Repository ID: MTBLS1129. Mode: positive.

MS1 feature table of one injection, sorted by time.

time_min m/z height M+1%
1.23 231.633 5.2e3 -
1.23 112.006 5.1e3 -
1.23 255.945 8.5e3 -
1.23 101.949 4.9e3 -
1.24 195.963 6.1e3 -
1.24 290.086 9.0e3 -
1.25 268.103 3.0e4 11
1.25 136.062 1.2e4 -
1.27 185.113 5.8e3 -
1.27 110.009 3.2e4 -
1.27 218.151 1.4e4 -
1.27 159.969 1.1e4 -
1.30 236.995 4.8e3 -
1.31 220.023 6.9e3 -
1.32 236.073 3.1e4 -
1.35 255.942 8.3e3 -
1.36 236.070 3.1e4 -
1.36 272.933 5.5e3 -
1.37 187.056 5.8e3 -
1.38 272.936 5.2e3 -
1.42 255.945 8.2e3 -
1.44 232.927 6.5e3 -
1.44 187.058 5.3e3 -
1.44 322.054 1.3e4 -
1.45 368.050 6.0e3 -
1.45 135.030 9.3e3 -
1.46 284.099 2.6e4 -
1.46 269.086 5.1e3 -
1.46 574.161 1.5e4 25
1.46 371.049 9.2e3 22
1.46 229.152 6.2e3 15
1.47 159.027 1.6e4 -
1.47 353.040 2.5e4 14
1.47 220.999 1.8e4 -
1.48 119.035 7.5e3 -
1.48 193.003 5.2e3 -
1.52 241.978 3.7e4 -
1.52 362.887 3.3e4 -
1.52 88.951 3.0e4 -
1.52 141.000 2.5e4 -
1.52 198.938 2.0e4 -
1.52 375.187 1.8e4 -
1.52 188.918 1.5e4 -
1.52 220.873 1.5e4 -
1.52 163.027 1.5e4 -
1.52 318.875 1.4e4 -
1.52 100.110 1.2e4 -
1.52 231.907 1.1e4 -
1.52 350.829 1.0e4 -
1.52 491.825 8.3e3 -
1.52 259.988 7.9e3 -
1.52 382.069 7.0e3 -
1.52 86.095 6.1e3 -
1.52 216.949 5.0e3 -
1.53 232.930 5.9e3 -
1.55 255.942 9.0e3 -
1.56 111.009 5.1e3 -
1.57 185.114 6.0e3 -
1.59 232.927 6.7e3 -
1.60 303.144 1.1e4 18
1.63 272.933 5.5e3 -
1.66 173.078 2.2e4 -
1.66 396.221 7.4e3 -
1.68 236.073 3.0e4 -
1.68 195.961 5.5e3 -
1.70 236.070 3.1e4 -
1.71 220.023 8.1e3 -
1.72 128.019 2.6e4 -
1.72 160.987 1.7e4 -
1.74 118.122 1.1e4 -
1.74 290.945 9.4e3 -
1.74 79.018 8.4e3 -
1.74 203.034 9.9e3 -
1.75 273.955 1.5e4 -
1.75 187.056 6.5e3 -
1.75 162.007 5.3e3 -
1.75 145.000 4.7e3 -
1.77 137.045 1.6e4 -
1.77 275.073 1.1e4 -
1.77 291.049 8.4e3 -
1.77 257.975 7.9e3 -
1.77 293.074 5.5e3 18
1.77 134.116 1.4e4 7
1.81 255.945 8.5e3 -
1.82 283.127 6.2e3 -
1.82 112.050 5.7e3 -
1.82 218.974 4.7e3 -
1.82 294.045 6.4e3 25
1.82 302.177 5.9e3 -
1.83 417.203 5.7e3 38
1.83 202.013 4.7e3 -
1.83 246.206 2.8e4 -
1.83 192.064 5.8e3 -
1.83 272.933 5.6e3 -
1.85 167.012 9.9e3 -
1.85 418.171 6.5e3 -
1.86 351.164 9.1e3 37
1.86 247.167 4.8e3 21
1.87 630.081 9.5e3 23
1.87 346.033 1.6e4 25
1.87 112.050 1.6e4 -
1.87 355.038 1.4e4 23
1.87 542.065 1.3e4 19
1.87 320.657 1.3e4 38
1.87 136.061 1.3e4 -
1.87 327.060 1.2e4 29
1.87 270.504 8.4e3 -
1.87 653.107 7.9e3 -
1.87 126.991 4.8e3 -
1.88 286.144 1.6e4 18
1.88 354.029 9.2e3 27
1.88 266.658 6.0e3 -
1.88 247.163 5.2e3 -
1.88 153.040 5.2e3 -
1.89 669.104 7.6e3 32
1.89 263.071 1.1e4 -
1.89 716.387 6.9e3 -
1.89 210.051 4.9e3 -
1.90 333.173 1.4e4 -
1.90 572.134 1.4e4 -
1.90 188.068 1.2e4 12
1.90 102.046 3.6e4 -
1.90 91.054 3.1e4 8
1.90 119.072 2.3e4 -
1.90 131.049 2.0e4 -
1.90 267.029 1.8e4 -
1.90 93.069 1.7e4 10
1.90 77.038 1.7e4 6
1.90 204.033 1.5e4 -
1.90 302.001 1.3e4 -
1.90 333.992 1.3e4 -
1.90 234.059 1.1e4 -
1.90 453.066 8.9e3 24
1.90 391.093 7.9e3 -
1.90 117.057 7.8e3 -
1.90 534.187 7.4e3 28
1.90 654.097 6.0e3 -
1.90 388.086 5.4e3 36
1.90 247.128 4.9e3 -
1.91 246.206 1.7e4 -
1.91 245.061 6.0e3 -
1.91 467.074 4.7e3 -
1.91 281.113 1.2e4 15
1.91 320.511 1.0e4 53
1.91 488.283 6.6e3 25
1.92 550.117 1.1e4 23
1.92 439.598 9.2e3 -
1.92 304.160 7.2e3 -
1.92 294.538 6.3e3 -
1.92 458.569 6.1e3 -
1.92 244.645 6.1e3 -
1.92 382.193 5.5e3 43
1.92 152.056 2.8e4 -
1.92 314.046 7.2e3 -
1.92 476.039 7.0e3 -
1.93 306.051 2.1e4 22
1.93 112.050 1.9e4 -
1.93 573.145 1.8e4 21
1.93 462.099 1.5e4 -
1.93 315.054 6.5e3 24
1.93 447.058 5.4e3 -
1.93 287.076 5.4e3 -
1.93 336.070 1.9e4 -
1.93 367.150 1.2e4 22
1.93 440.089 6.3e3 -
1.94 310.174 5.3e3 -
1.94 309.845 7.0e3 -
1.94 463.757 6.3e3 45
1.94 496.731 5.7e3 59
1.95 593.302 1.1e4 26
1.96 356.440 6.9e3 -
1.96 216.194 6.9e3 -
1.96 398.211 5.9e3 60
1.96 240.102 5.7e3 -
1.96 356.194 1.4e4 -
1.96 342.164 1.1e4 -
1.96 418.227 5.9e3 -
1.96 365.425 4.8e3 -
1.97 488.233 2.6e4 21
1.97 250.093 1.6e4 12
1.97 263.596 7.9e3 25
1.97 347.212 5.7e3 -
1.97 310.127 1.9e4 17
1.97 574.126 1.5e4 19
1.97 552.736 1.0e4 57
1.97 306.542 8.0e3 25
1.97 346.967 6.5e3 -
1.97 541.742 5.3e3 -
1.97 530.754 4.9e3 55
1.98 497.269 2.4e4 21
1.98 305.086 1.8e4 -
1.98 475.286 9.0e3 -
1.98 328.139 8.0e3 -
1.98 563.726 4.8e3 52
1.98 265.076 1.1e4 -
1.98 408.219 8.6e3 47
1.98 487.237 5.5e3 40
1.98 309.185 5.3e3 -
1.98 404.217 5.1e3 -
1.98 465.705 5.0e3 54
